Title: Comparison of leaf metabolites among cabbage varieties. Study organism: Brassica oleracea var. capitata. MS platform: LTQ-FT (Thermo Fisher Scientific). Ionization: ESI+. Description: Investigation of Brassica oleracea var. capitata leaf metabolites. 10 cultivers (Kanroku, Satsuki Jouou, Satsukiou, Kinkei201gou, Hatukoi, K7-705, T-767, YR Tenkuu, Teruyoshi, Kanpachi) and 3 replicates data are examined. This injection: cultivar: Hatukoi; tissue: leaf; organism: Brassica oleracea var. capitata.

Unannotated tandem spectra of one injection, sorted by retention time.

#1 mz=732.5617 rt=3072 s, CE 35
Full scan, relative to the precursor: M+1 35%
strong (>30%): 570.283
medium (5-30%): 620.254 552.535
weak (<5%): 575.441 622.294 714.329

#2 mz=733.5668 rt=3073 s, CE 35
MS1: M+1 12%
strong (>30%): 621.406 571.412
medium (5-30%): 570.471 612.273 622.304 599.569
weak (<5%): 715.418 613.366 576.528 653.183

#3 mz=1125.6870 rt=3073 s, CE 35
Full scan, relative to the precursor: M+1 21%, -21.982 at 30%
strong (>30%): 1067.601 1066.583
medium (5-30%): 1107.693 1106.692 996.539
weak (<5%): 995.552 1039.676 1097.677 1038.818

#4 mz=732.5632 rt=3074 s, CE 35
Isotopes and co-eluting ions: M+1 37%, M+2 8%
strong (>30%): 570.424
medium (5-30%): 552.521 575.062 620.555
weak (<5%): 714.384 575.688 622.160

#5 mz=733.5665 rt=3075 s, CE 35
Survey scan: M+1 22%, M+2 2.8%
strong (>30%): 621.370 571.480
medium (5-30%): 570.537 599.301 622.538 653.162
weak (<5%): 593.515 612.441 576.464 594.372

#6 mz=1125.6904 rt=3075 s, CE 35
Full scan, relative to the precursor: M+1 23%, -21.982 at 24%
strong (>30%): 1066.616 1067.636
medium (5-30%): 1106.624 1107.708 995.689
weak (<5%): 996.644 1096.651 1038.744 1097.649

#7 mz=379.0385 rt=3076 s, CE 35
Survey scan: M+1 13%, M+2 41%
strong (>30%): 310.924 309.919

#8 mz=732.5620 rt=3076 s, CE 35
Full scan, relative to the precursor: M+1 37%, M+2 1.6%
strong (>30%): 570.353
medium (5-30%): 552.492
weak (<5%): 620.593 575.406

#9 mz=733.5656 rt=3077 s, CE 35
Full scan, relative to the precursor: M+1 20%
strong (>30%): 621.384 571.420
medium (5-30%): 570.258 612.235 553.337 576.254 622.483 599.334 453.294 715.390

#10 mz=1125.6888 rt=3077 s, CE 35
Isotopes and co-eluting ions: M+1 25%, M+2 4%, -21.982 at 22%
strong (>30%): 1067.618 1066.606
medium (5-30%): 1107.667 1106.687 996.655 995.606
weak (<5%): 1097.733 1039.597 1038.719 864.561

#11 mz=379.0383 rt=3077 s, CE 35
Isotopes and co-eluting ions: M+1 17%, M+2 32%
strong (>30%): 310.926 309.911

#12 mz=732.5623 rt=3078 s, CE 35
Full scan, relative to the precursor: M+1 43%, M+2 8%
strong (>30%): 570.368
medium (5-30%): 552.562
weak (<5%): 714.430 620.439 575.398 574.518

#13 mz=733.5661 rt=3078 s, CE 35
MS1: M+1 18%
strong (>30%): 621.503 571.306
medium (5-30%): 570.302 599.465 576.452 553.423
weak (<5%): 521.131 716.392 653.272 552.513

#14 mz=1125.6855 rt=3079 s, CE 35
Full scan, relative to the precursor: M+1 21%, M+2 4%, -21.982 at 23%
strong (>30%): 1067.665 1066.726
medium (5-30%): 1107.702 1106.680 1066.053 996.633 995.589
weak (<5%): 1039.738 1097.756 1096.615

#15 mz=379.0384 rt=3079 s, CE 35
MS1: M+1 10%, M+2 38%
strong (>30%): 311.018 310.138

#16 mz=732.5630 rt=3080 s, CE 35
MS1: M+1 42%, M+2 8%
strong (>30%): 570.353
medium (5-30%): 552.541 575.533
weak (<5%): 620.362 619.221

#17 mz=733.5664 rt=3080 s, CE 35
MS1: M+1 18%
strong (>30%): 621.409 571.499
medium (5-30%): 570.433 576.312 553.537 622.454 521.490 599.350 612.128
weak (<5%): 453.205

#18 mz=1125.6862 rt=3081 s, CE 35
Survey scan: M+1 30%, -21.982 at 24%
strong (>30%): 1066.583 1067.625
medium (5-30%): 1107.663 1106.649 996.583 995.605
weak (<5%): 1097.646 1038.683 1039.676 1096.634

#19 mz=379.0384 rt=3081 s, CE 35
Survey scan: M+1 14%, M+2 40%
strong (>30%): 310.976 310.010

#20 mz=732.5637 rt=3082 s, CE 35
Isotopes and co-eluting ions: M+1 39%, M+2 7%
strong (>30%): 570.410
medium (5-30%): 552.347
weak (<5%): 714.409 575.559 620.623

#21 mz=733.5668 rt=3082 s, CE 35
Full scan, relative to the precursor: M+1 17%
strong (>30%): 621.376 571.398
medium (5-30%): 570.396 715.295 612.408 553.310 599.437 622.381 576.582
weak (<5%): 521.273

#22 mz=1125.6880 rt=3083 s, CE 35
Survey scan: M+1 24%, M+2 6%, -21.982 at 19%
strong (>30%): 1066.606 1067.606
medium (5-30%): 1106.650 1107.672 995.612
weak (<5%): 996.625 1096.692 1038.647 1039.601 1097.729

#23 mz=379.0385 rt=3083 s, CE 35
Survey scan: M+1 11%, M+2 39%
strong (>30%): 311.001 310.031

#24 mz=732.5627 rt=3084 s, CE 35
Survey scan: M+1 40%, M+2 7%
strong (>30%): 570.426
medium (5-30%): 552.508
weak (<5%): 575.379 620.543 714.690

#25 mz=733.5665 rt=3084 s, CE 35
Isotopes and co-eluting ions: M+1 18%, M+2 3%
strong (>30%): 621.384 571.463
medium (5-30%): 570.269 553.495 576.525 521.355 653.448 453.379
weak (<5%): 599.430 622.419

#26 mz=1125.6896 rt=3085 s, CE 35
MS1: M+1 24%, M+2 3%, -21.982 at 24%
strong (>30%): 1067.596 1066.658
medium (5-30%): 1107.666 1106.630 1065.977 996.597 995.603
weak (<5%): 1039.611 1097.654 1038.693

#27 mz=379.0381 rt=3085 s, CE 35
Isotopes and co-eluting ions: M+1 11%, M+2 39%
strong (>30%): 311.047 309.961

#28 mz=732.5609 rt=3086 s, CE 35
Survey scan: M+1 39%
strong (>30%): 570.366
medium (5-30%): 552.496
weak (<5%): 575.401 620.455 569.623 714.241 534.503

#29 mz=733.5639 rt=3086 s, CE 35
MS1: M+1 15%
strong (>30%): 621.408 571.447 570.523
medium (5-30%): 599.453 715.414 576.514 553.513 622.287 453.344
weak (<5%): 593.315

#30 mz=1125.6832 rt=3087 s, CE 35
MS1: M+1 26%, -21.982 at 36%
strong (>30%): 1067.675 1066.796 1107.658
medium (5-30%): 1106.609 1065.939 996.689 995.741
weak (<5%): 1097.750 1039.688 1096.662
